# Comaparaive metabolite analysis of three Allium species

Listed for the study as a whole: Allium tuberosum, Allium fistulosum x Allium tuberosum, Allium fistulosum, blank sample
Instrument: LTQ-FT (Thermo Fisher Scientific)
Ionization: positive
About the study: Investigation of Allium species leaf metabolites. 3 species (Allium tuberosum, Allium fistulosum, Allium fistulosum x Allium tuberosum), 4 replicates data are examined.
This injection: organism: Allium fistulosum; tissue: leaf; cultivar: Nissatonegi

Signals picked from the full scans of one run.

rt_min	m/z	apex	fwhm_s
34.02	315.096	4.6e4	19
34.02	376.032	2.5e4	48
34.05	540.946	4.6e4	19
34.08	332.280	1.0e5	11
34.08	223.064	7.2e4	60
34.12	810.448	2.6e4	411
34.15	377.041	6.7e4	20
34.15	558.585	4.0e4	63
34.15	714.551	2.5e4	71
34.15	812.419	2.4e4	103
34.15	628.194	2.1e4	66
34.15	269.810	1.7e4	12
34.18	235.183	3.6e4	10
34.18	811.386	1.5e4	17
34.25	242.077	2.9e4	28
34.25	391.108	2.9e4	38
34.25	465.127	2.3e4	32
34.25	633.977	2.1e4	25
34.25	470.357	1.7e4	12
34.25	1101.663	1.7e4	20
34.28	537.149	3.6e4	107
34.31	142.097	3.5e4	50
34.38	391.284	1.5e4	30
34.41	378.028	2.0e4	111
34.44	810.878	3.1e4	41
34.44	380.036	2.0e4	71
34.46	609.291	1.1e5	36
34.46	377.041	6.2e4	38
34.46	242.074	6.1e4	35
34.46	609.240	1.8e4	42
34.46	297.082	1.5e4	24
34.49	1012.843	3.0e4	27
34.49	325.042	2.3e4	12
34.52	821.018	3.2e4	18
34.52	609.310	2.0e4	103
34.55	1350.804	7.4e4	25
34.55	1350.134	6.6e4	23
34.55	1026.266	5.3e4	21
34.55	269.810	3.3e4	58
34.55	1022.302	2.9e4	25
